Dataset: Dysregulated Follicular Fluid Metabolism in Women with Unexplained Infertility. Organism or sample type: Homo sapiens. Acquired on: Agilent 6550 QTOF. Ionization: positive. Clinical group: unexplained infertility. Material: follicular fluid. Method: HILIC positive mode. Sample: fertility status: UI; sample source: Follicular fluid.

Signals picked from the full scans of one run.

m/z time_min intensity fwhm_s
301.1966 18.73 1.8e3 147
245.0970 18.73 1.5e3 257
337.2109 18.73 1.3e3 70
351.0585 18.73 1.2e3 68
478.2304 18.73 1.2e3 57
395.2280 18.79 1.7e3 125
318.0971 18.79 1.6e3 168
198.1244 18.79 1.1e3 71
310.1487 18.88 1.8e3 69
258.2766 18.88 1.3e3 268
241.1263 18.88 1.3e3 60
226.1088 18.88 1.3e3 77
458.3480 18.94 1.6e3 270
432.2331 18.94 1.4e3 80
760.5762 18.94 1.4e3 191
800.6089 18.94 1.3e3 35
371.3232 18.94 1.2e3 41
277.1175 19.03 2.3e3 45
214.2509 19.03 1.5e3 106
530.3070 19.03 1.4e3 178
482.2598 19.03 1.4e3 206
288.2649 19.03 1.3e3 84
462.2341 19.10 1.6e3 158
480.2445 19.10 1.5e3 173
253.0436 19.18 1.3e3 94
290.1202 19.18 1.1e3 48
547.1646 19.25 1.9e3 221
283.1910 19.34 2.3e3 150
749.7460 19.34 1.0e3 57
377.3207 19.34 9.7e2 72
750.7071 19.41 1.5e3 178
414.3227 19.41 1.4e3 203
266.1206 19.41 1.3e3 50
340.1894 19.41 1.3e3 119
426.2166 19.41 1.2e3 71
490.6478 19.49 2.4e3 188
775.4842 19.49 2.3e3 159
759.6563 19.49 1.7e3 196
653.6332 19.49 1.7e3 250
353.0580 19.49 1.3e3 104
768.5324 19.49 1.3e3 117
402.1629 19.49 1.3e3 34
481.2576 19.57 1.8e3 224
281.1426 19.57 1.6e3 104
215.1224 19.57 1.5e3 159
468.2445 19.57 1.4e3 215
266.1038 19.57 1.3e3 44
747.7488 19.57 1.3e3 126
563.0447 19.57 1.3e3 119
610.5581 19.57 1.3e3 94
958.3091 19.57 1.1e3 39
736.5360 19.66 2.3e3 277
757.6590 19.66 2.3e3 206
239.1448 19.66 1.8e3 20
545.3977 19.66 1.8e3 221
356.2820 19.66 1.5e3 284
318.2964 19.66 1.3e3 78
313.2321 19.66 1.0e3 39
606.5642 19.74 2.2e3 214
779.4783 19.74 2.0e3 177
492.6451 19.74 1.8e3 140
680.9584 19.74 1.5e3 146
284.3285 19.74 1.2e3 48
745.7519 19.74 1.2e3 123
659.5080 19.74 1.1e3 34
664.5217 19.82 1.9e3 192
532.3873 19.82 1.7e3 164
211.1514 19.82 1.5e3 116
153.1371 19.82 1.4e3 94
724.4796 19.90 1.8e3 151
546.6089 19.90 1.4e3 149
186.1226 19.90 1.3e3 82
380.2169 19.90 1.2e3 85
662.5243 19.90 1.2e3 117
761.6539 19.90 1.1e3 45
624.6211 19.90 1.0e3 35
782.4365 19.98 5.7e3 187
777.4811 19.98 2.2e3 168
608.5612 19.98 1.9e3 200
770.5289 19.98 1.8e3 183
548.6064 19.98 1.7e3 174
604.5667 19.98 1.7e3 173
295.0147 19.98 1.7e3 223
310.1452 19.98 1.6e3 123
424.2252 19.98 1.6e3 211
160.1309 19.98 1.5e3 58
120.0613 19.98 1.3e3 60
357.1508 19.98 1.3e3 30
773.4876 19.98 1.2e3 80
753.6655 19.98 1.1e3 35
738.9168 19.98 1.1e3 71
243.1117 19.98 1.0e3 44
786.4303 20.06 2.7e3 196
408.9329 20.06 2.7e3 211
428.6958 20.06 1.9e3 166
411.1080 20.06 1.3e3 147
507.3253 20.06 1.1e3 51
619.4336 20.15 2.3e3 198
666.5198 20.15 1.8e3 177
752.7037 20.15 1.7e3 206
370.7372 20.15 1.7e3 183
550.6051 20.15 1.4e3 146
702.7189 20.15 1.3e3 85
398.1984 20.15 1.3e3 105
331.1275 20.15 1.2e3 89
776.5207 20.15 1.1e3 80
312.7792 20.23 2.6e3 223
642.7628 20.23 2.2e3 206
767.5696 20.23 2.0e3 187
644.7599 20.23 1.8e3 210
649.4445 20.23 1.3e3 113
771.5641 20.23 1.3e3 35
780.4396 20.32 5.2e3 186
430.6925 20.32 3.9e3 220
314.7765 20.32 3.8e3 220
778.4421 20.32 2.6e3 186
545.1676 20.32 2.5e3 215
374.7314 20.32 2.2e3 215
765.5700 20.32 2.0e3 223
434.6868 20.32 1.9e3 197
769.5667 20.32 1.8e3 169
114.0645 20.32 1.5e3 119
372.9564 20.32 1.4e3 176
737.5391 20.32 1.3e3 171
576.4085 20.32 1.3e3 212
758.6202 20.32 1.2e3 76
763.5758 20.32 1.0e3 74
526.8470 20.40 2.9e3 205
760.6167 20.40 2.0e3 196
755.6623 20.40 2.0e3 192
764.6125 20.40 1.9e3 202
184.1186 20.40 1.4e3 45
386.2922 20.40 1.3e3 143
525.2849 20.40 1.3e3 80
788.4274 20.40 1.1e3 56
546.4828 20.40 1.0e3 51
784.4333 20.50 4.6e3 186
772.5256 20.50 2.2e3 182
488.6507 20.50 2.1e3 206
524.8492 20.50 1.9e3 211
774.5228 20.50 1.6e3 173
463.2985 20.50 1.3e3 176
557.4396 20.50 1.1e3 71
294.2446 20.50 9.7e2 45
528.8436 20.57 1.9e3 223
638.6464 20.57 1.5e3 66
351.0584 20.57 1.1e3 61
668.5178 20.57 1.0e3 75
623.6142 20.66 2.1e3 236
447.1285 20.66 1.6e3 218
589.4237 20.66 1.3e3 180
419.2721 20.66 1.2e3 190
370.2971 20.74 1.4e3 109
116.0694 20.74 1.2e3 69
244.2607 20.74 1.2e3 45
814.6269 20.84 2.1e3 215
213.0945 20.84 1.5e3 115
595.3703 20.84 1.3e3 133
253.0393 20.84 1.2e3 26
139.0486 20.91 1.5e3 165
153.0638 20.91 1.2e3 99
624.6224 20.91 1.1e3 68
628.5402 20.91 1.1e3 30
343.2923 21.00 1.6e3 222
400.3077 21.00 1.6e3 239
376.1862 21.00 1.2e3 30
681.4770 21.00 9.9e2 30
307.1295 21.07 1.4e3 183
371.3231 21.07 1.4e3 109
123.0535 21.07 1.2e3 40
798.4101 21.16 3.9e3 143
293.1140 21.16 1.5e3 282
596.5938 21.16 1.5e3 277
815.6299 21.16 1.2e3 150
400.3852 21.16 1.2e3 57
802.4041 21.32 1.7e3 138
774.5941 21.32 1.6e3 211
681.6630 21.32 9.4e2 23
240.2297 21.38 2.0e3 231
239.1451 21.38 1.8e3 122
269.1027 21.38 1.7e3 150
682.4917 21.38 1.5e3 99
786.5938 21.47 1.6e3 197
516.2907 21.47 1.4e3 94
342.2663 21.47 1.4e3 203
624.5352 21.47 1.2e3 73
781.5452 21.47 1.2e3 83
126.0543 21.47 1.1e3 19
430.3180 21.55 1.4e3 175
271.1648 21.55 1.2e3 56
269.1183 21.55 1.1e3 33
791.4578 21.55 1.1e3 42
424.9067 21.55 1.1e3 33
244.1095 21.55 9.4e2 47
183.1305 21.63 1.4e3 47
450.6606 21.63 1.3e3 28
305.2999 21.63 1.3e3 199
426.9036 21.63 1.2e3 38
601.4659 21.63 1.1e3 89
678.4879 21.63 1.1e3 43
